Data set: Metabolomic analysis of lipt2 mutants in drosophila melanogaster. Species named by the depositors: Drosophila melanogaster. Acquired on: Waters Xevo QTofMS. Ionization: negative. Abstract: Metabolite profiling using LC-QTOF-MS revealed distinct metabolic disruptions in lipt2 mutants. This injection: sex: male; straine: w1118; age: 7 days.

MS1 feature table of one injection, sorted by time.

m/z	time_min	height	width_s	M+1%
83.057	8.46	3.0e0	6	-
120.927	8.47	9.1e0	7	-
299.005	8.47	4.1e0	6	-
119.034	8.48	2.0e1	8	-
197.814	8.48	1.6e1	5	-
195.816	8.48	1.1e1	4	-
74.939	8.48	7.1e0	8	-
92.934	8.48	6.1e0	4	-
147.068	8.48	5.0e0	10	-
230.103	8.48	2.0e0	9	-
402.995	8.49	1.2e1	6	-
117.019	8.49	1.0e1	4	-
282.121	8.49	5.8e0	6	-
198.074	8.49	2.0e0	5	-
133.015	8.52	7.9e0	9	-
248.031	8.53	1.5e1	6	-
249.029	8.53	3.0e0	2	-
161.082	8.54	1.4e1	10	-
96.965	8.54	1.1e1	11	-
195.810	8.54	8.4e0	4	-
257.827	8.54	4.1e0	7	-
124.044	8.54	4.1e0	4	-
131.948	8.54	3.0e0	6	-
245.100	8.54	3.0e0	3	-
142.020	8.56	2.0e1	4	-
188.965	8.57	3.0e0	6	-
144.979	8.60	1.1e1	4	-
60.021	8.60	5.1e0	13	-
91.008	8.60	3.0e0	9	-
202.988	8.61	1.6e1	9	-
159.059	8.61	6.1e0	7	-
181.072	8.62	1.9e1	13	-
197.812	8.62	1.2e1	9	-
60.017	8.62	8.1e0	6	-
115.042	8.62	5.4e0	5	-
112.901	8.62	5.1e0	4	-
134.892	8.63	8.1e0	4	-
199.801	8.63	6.1e0	4	-
104.952	8.63	5.1e0	23	-
125.051	8.64	1.8e1	8	-
134.947	8.64	1.5e1	13	-
96.962	8.64	8.1e0	12	-
202.096	8.66	1.2e1	5	-
116.928	8.66	4.1e0	5	-
118.932	8.67	2.0e1	6	-
113.025	8.67	1.8e1	4	-
87.048	8.67	1.2e1	4	-
118.972	8.67	6.7e0	6	-
99.045	8.67	6.1e0	15	-
205.047	8.69	8.6e0	5	-
238.991	8.70	1.0e1	8	-
120.928	8.70	9.1e0	11	-
74.943	8.70	8.6e0	5	-
219.043	8.70	8.1e0	9	-
172.831	8.70	5.1e0	7	-
126.059	8.71	7.1e0	4	-
420.936	8.73	6.1e0	4	-
173.009	8.74	2.4e1	4	-
204.033	8.74	2.3e1	10	-
100.936	8.74	1.5e1	36	-
145.054	8.74	4.1e0	13	-
181.068	8.76	3.0e1	18	-
108.903	8.76	2.9e1	44	-
87.012	8.76	7.1e0	8	-
61.018	8.76	3.0e0	5	-
202.092	8.77	1.0e1	6	-
115.042	8.78	2.5e1	6	-
87.007	8.80	8.1e0	14	-
74.941	8.80	8.1e0	6	-
195.814	8.80	6.3e0	3	-
97.065	8.80	3.0e0	10	-
217.050	8.81	2.2e1	6	-
338.926	8.81	4.1e0	8	-
128.959	8.82	2.9e1	17	-
110.899	8.82	2.1e1	23	-
102.955	8.82	1.0e1	8	-
197.807	8.83	1.0e1	3	-
203.053	8.83	9.1e0	6	-
144.974	8.83	9.1e0	4	-
306.986	8.83	3.0e0	6	-
132.948	8.84	2.6e1	8	-
85.033	8.84	9.1e0	6	-
261.057	8.84	5.1e0	6	-
200.093	8.85	1.5e1	4	-
87.046	8.85	1.1e1	10	-
352.939	8.85	6.1e0	4	-
302.942	8.85	2.0e0	6	-
116.037	8.87	3.0e0	4	-
116.969	8.88	1.8e1	5	-
118.969	8.88	8.1e0	10	-
104.950	8.88	4.1e0	4	-
73.031	8.88	3.0e0	4	-
143.032	8.89	1.2e1	11	-
290.936	8.89	4.1e0	4	-
103.037	8.89	3.0e0	8	-
194.096	8.90	2.0e0	4	-
129.021	8.91	1.1e1	3	-
144.412	8.91	2.0e0	5	-
94.927	8.92	5.1e0	7	-
200.098	8.94	1.7e1	11	-
116.973	8.95	3.0e1	18	-
102.959	8.95	1.3e1	3	-
160.937	8.95	7.7e0	3	-
133.011	8.95	6.3e0	3	-
85.028	8.95	6.1e0	11	-
191.089	8.96	2.9e1	8	-
144.974	8.96	1.3e1	4	-
74.944	8.96	8.6e0	10	-
101.022	8.96	5.1e0	5	-
159.067	8.97	1.9e1	8	-
120.929	8.97	1.3e1	3	-
109.035	8.98	6.0e0	3	-
156.051	8.98	2.0e0	5	-
195.818	8.99	8.1e0	4	-
99.047	8.99	4.1e0	6	-
153.865	8.99	2.0e0	4	-
134.892	9.01	8.0e0	4	-
87.040	9.01	7.4e0	6	-
91.002	9.01	3.0e0	8	-
197.807	9.02	1.0e1	5	-
161.926	9.02	2.0e0	4	-
219.044	9.04	7.1e0	4	-
143.072	9.04	4.9e0	6	-
128.955	9.05	2.0e1	3	-
73.027	9.08	3.4e0	5	-
207.828	9.09	2.0e0	8	-
119.035	9.10	2.4e1	37	-
89.023	9.10	1.8e1	19	-
100.931	9.10	1.7e1	16	-
116.924	9.10	3.2e0	6	-
151.042	9.11	1.4e1	6	-
100.935	9.11	1.3e1	5	-
129.019	9.12	1.2e1	11	-
60.020	9.12	9.0e0	20	-
192.960	9.12	5.1e0	6	-
114.056	9.12	4.1e0	6	-
159.371	9.12	2.0e0	6	-
134.942	9.13	1.5e1	14	-
115.045	9.13	1.0e1	6	-
74.939	9.13	7.1e0	6	-
101.020	9.13	4.7e0	6	-
120.928	9.16	1.3e1	13	-
184.055	9.16	5.1e0	4	-
103.043	9.17	4.1e0	7	-
142.021	9.18	1.8e1	6	-
87.046	9.18	1.4e1	6	-
143.976	9.18	8.0e0	9	-
170.836	9.22	6.1e0	8	-
116.973	9.23	2.2e1	13	-
110.899	9.24	1.9e1	14	-
91.003	9.24	4.1e0	3	-
169.053	9.25	1.7e1	6	-
92.930	9.25	1.5e1	6	-
87.012	9.25	7.5e0	13	-
353.943	9.25	3.0e0	7	-
89.027	9.27	1.4e1	10	-
151.042	9.27	1.2e1	7	-
144.974	9.27	1.1e1	9	-
94.929	9.27	5.5e0	4	-
130.946	9.29	2.2e1	17	-
322.964	9.29	5.7e0	7	-
119.034	9.30	2.7e1	22	-
188.965	9.30	4.1e0	6	-
116.932	9.30	4.1e0	8	-
117.019	9.31	5.1e0	6	-
143.071	9.32	2.2e1	14	-
115.041	9.32	1.1e1	8	-
125.064	9.32	5.1e0	6	-
240.960	9.33	8.1e0	4	-
112.041	9.33	3.0e0	6	-
161.083	9.34	2.1e1	21	-
228.149	9.34	6.1e0	6	-
118.930	9.36	2.5e1	4	-
134.947	9.36	1.3e1	6	-
183.067	9.36	3.0e0	10	-
100.934	9.37	1.6e1	5	-
101.934	9.37	3.0e0	6	-
219.044	9.38	7.2e0	6	-
129.095	9.39	1.8e1	5	-
171.067	9.39	9.1e0	4	-
157.993	9.40	2.3e1	8	-
501.951	9.40	1.7e1	6	-
85.029	9.40	5.1e0	4	-
87.046	9.41	1.0e1	16	-
92.932	9.41	8.1e0	11	-
117.020	9.41	6.1e0	9	-
147.069	9.41	3.0e0	6	-
181.067	9.43	2.9e1	5	-
447.999	9.43	2.7e1	8	37
202.103	9.43	1.3e1	8	-
514.895	9.43	2.0e0	3	-
187.024	9.44	1.8e1	5	-
195.814	9.44	1.7e1	6	-
169.050	9.44	1.5e1	10	-
74.939	9.44	1.0e1	17	-
912.987	9.45	6.1e0	6	-
130.943	9.46	1.7e1	7	-
142.019	9.47	2.0e1	8	-
579.902	9.47	2.0e0	6	-
151.037	9.48	1.3e1	5	-
143.069	9.48	1.1e1	4	-
256.118	9.48	9.1e0	4	-
119.036	9.52	2.1e1	4	-
151.041	9.52	1.4e1	8	-
184.064	9.52	1.3e1	9	-
434.953	9.52	3.0e0	6	-
134.943	9.53	1.2e1	17	-
85.030	9.53	4.1e0	4	-
73.031	9.53	2.0e0	5	-
116.972	9.54	1.9e1	10	-
280.129	9.54	8.1e0	6	-
94.926	9.55	5.1e0	6	-
144.972	9.57	1.2e1	6	-
195.809	9.59	1.3e1	9	-
118.966	9.59	1.1e1	4	-
92.927	9.59	8.1e0	9	-
119.033	9.60	2.4e1	11	-
159.067	9.60	8.1e0	8	-
214.953	9.60	4.1e0	6	-
170.079	9.60	3.0e0	5	-
202.990	9.61	1.4e1	4	-
199.804	9.61	8.1e0	6	-
228.156	9.61	5.1e0	4	-
118.972	9.64	6.7e0	4	-
201.021	9.65	3.9e0	6	-
110.899	9.66	1.6e1	14	-
100.932	9.66	1.4e1	5	-
219.041	9.67	9.1e0	8	-
200.095	9.68	1.9e1	14	-
87.010	9.68	8.1e0	6	-
158.931	9.68	3.0e0	6	-
155.070	9.69	2.6e1	9	-
202.093	9.69	1.8e1	6	-
173.077	9.69	1.2e1	7	-
143.066	9.69	1.2e1	7	-
99.044	9.69	6.1e0	8	-
116.926	9.69	5.9e0	6	-
104.954	9.69	5.1e0	6	-
379.036	9.71	1.6e1	3	-
171.064	9.71	8.4e0	4	-
101.027	9.72	6.1e0	12	-
96.965	9.73	1.1e1	5	-
169.046	9.74	1.3e1	6	-
125.042	9.74	8.7e0	4	-
191.092	9.74	8.1e0	8	-
322.960	9.74	6.8e0	6	-
199.809	9.74	5.1e0	6	-
227.093	9.74	3.0e0	6	-
91.004	9.74	3.0e0	6	-
60.017	9.75	8.1e0	4	-
238.990	9.75	6.6e0	8	-
160.934	9.75	5.1e0	6	-
74.942	9.76	7.1e0	10	-
87.006	9.76	6.1e0	8	-
157.994	9.79	2.5e1	8	-
110.897	9.79	2.1e1	6	-
92.930	9.79	1.1e1	9	-
118.930	9.80	2.7e1	22	-
85.031	9.80	3.0e0	6	-
144.974	9.81	1.6e1	15	-
115.039	9.82	8.1e0	4	-
134.897	9.82	5.9e0	8	-
418.970	9.82	4.1e0	7	-
131.081	9.82	2.4e0	5	-
134.945	9.83	1.5e1	11	-
71.017	9.85	2.0e0	4	-
114.052	9.86	3.0e0	7	-
118.933	9.87	2.1e1	21	-
160.936	9.88	3.0e0	6	-
227.073	9.88	3.0e0	6	-
352.950	9.89	5.1e0	6	-
144.039	9.90	1.3e1	6	-
120.927	9.90	1.0e1	16	-
110.901	9.92	1.8e1	19	-
191.091	9.92	1.4e1	5	-
101.932	9.92	2.0e0	11	-
115.077	9.93	8.1e0	12	-
115.036	9.93	7.1e0	6	-
336.967	9.94	8.0e0	8	-
94.927	9.94	7.1e0	10	-
129.016	9.94	7.1e0	12	-
87.046	9.95	1.3e1	13	-
125.047	9.95	6.1e0	11	-
116.925	9.95	2.0e0	9	-
217.049	9.96	2.2e1	6	-
202.095	9.96	9.1e0	11	-
288.106	9.96	7.1e0	7	-
114.058	9.96	3.0e0	6	-
200.102	9.97	1.2e1	5	-
234.975	9.97	4.1e0	6	-
119.038	9.99	2.2e1	5	-
278.112	9.99	8.1e0	4	-
173.000	9.99	8.1e0	7	-
120.924	10.00	8.1e0	8	-
105.015	10.00	2.0e0	7	-
101.932	10.00	2.0e0	11	-
142.020	10.01	2.0e1	20	-
157.989	10.01	2.0e1	6	-
118.971	10.01	8.1e0	6	-
155.072	10.02	1.5e1	6	-
99.048	10.03	1.6e1	4	-
195.813	10.04	9.1e0	6	-
232.919	10.04	3.0e0	5	-
89.024	10.06	1.3e1	8	-
202.989	10.06	1.0e1	8	-
120.928	10.07	1.2e1	11	-
201.029	10.08	5.9e0	5	-
224.967	10.08	4.1e0	6	-
99.044	10.09	1.5e1	5	-
87.010	10.09	1.1e1	6	-
74.943	10.09	9.1e0	5	-
272.036	10.09	7.9e0	5	-
130.946	10.10	2.1e1	31	-
200.098	10.10	1.9e1	8	-
227.083	10.10	5.0e0	4	-
171.071	10.10	3.0e0	4	-
187.063	10.11	2.3e1	6	-
144.901	10.13	3.0e0	5	-
160.937	10.14	4.1e0	4	-
217.049	10.15	1.9e1	17	-
142.023	10.15	1.8e1	6	-
60.019	10.15	8.1e0	4	-
156.106	10.15	2.0e0	5	-
87.045	10.17	1.1e1	7	-
219.043	10.17	6.1e0	5	-
115.042	10.17	6.1e0	6	-
118.927	10.18	2.3e1	6	-
110.902	10.18	1.9e1	15	-
102.958	10.18	1.6e1	7	-
215.092	10.18	5.1e0	6	-
173.079	10.20	1.3e1	9	-
128.037	10.20	4.1e0	4	-
61.018	10.20	4.1e0	9	-
157.994	10.21	2.9e1	27	-
116.973	10.22	2.4e1	40	-
117.057	10.22	4.1e0	4	-
202.985	10.23	1.5e1	8	-
60.016	10.23	8.1e0	4	-
180.025	10.23	2.0e0	4	-
142.021	10.24	1.3e1	6	-
352.944	10.24	6.1e0	7	-
155.071	10.25	1.1e1	4	-
134.945	10.27	1.3e1	12	-
125.040	10.27	7.0e0	6	-
197.815	10.27	6.1e0	4	-
118.968	10.28	1.2e1	12	-
336.965	10.28	9.0e0	6	-
74.941	10.28	6.1e0	7	-
184.058	10.28	6.1e0	5	-
340.030	10.30	1.2e1	5	-
87.012	10.31	8.1e0	6	-
131.069	10.31	3.0e0	8	-
304.071	10.32	1.2e1	6	-
197.805	10.32	7.1e0	6	-
195.811	10.32	6.1e0	6	-
104.950	10.34	5.1e0	8	-
182.990	10.35	4.1e0	4	-
116.975	10.36	1.9e1	6	-
112.896	10.36	7.1e0	6	-
132.949	10.37	2.7e1	7	-
134.943	10.37	1.3e1	7	-
87.044	10.37	1.3e1	4	-
92.930	10.37	6.1e0	12	-
133.013	10.37	4.4e0	4	-
238.994	10.38	1.2e1	6	-
143.032	10.39	2.0e1	20	-
202.994	10.39	1.1e1	4	-
169.051	10.39	7.6e0	12	-
91.008	10.39	3.0e0	4	-
355.079	10.41	6.2e0	6	-
117.018	10.41	5.1e0	6	-
87.008	10.42	1.2e1	6	-
228.155	10.42	4.5e0	6	-
128.007	10.42	4.1e0	4	-
160.938	10.42	4.1e0	6	-
61.019	10.42	3.0e0	6	-
116.972	10.44	2.7e1	13	-
134.940	10.44	1.2e1	8	-
104.953	10.44	6.1e0	4	-
100.931	10.45	1.3e1	5	-
94.926	10.45	7.1e0	21	-
217.000	10.46	2.8e1	10	-
112.987	10.46	2.3e1	7	-
142.022	10.46	1.8e1	6	-
92.927	10.46	9.1e0	11	-
129.020	10.48	5.4e0	6	-
60.020	10.49	9.1e0	15	-
121.028	10.50	1.7e1	13	-
89.025	10.51	1.5e1	24	-
89.021	10.52	1.0e1	5	-
131.069	10.52	3.0e0	5	-
110.898	10.53	2.4e1	26	-
118.971	10.53	1.4e1	5	-
260.103	10.53	3.0e0	5	-
182.073	10.55	4.1e0	7	-
158.724	10.55	3.0e0	3	-
100.935	10.57	1.9e1	6	-
256.019	10.58	2.0e0	4	-
186.072	10.59	4.1e0	8	-
114.057	10.59	4.0e0	6	-
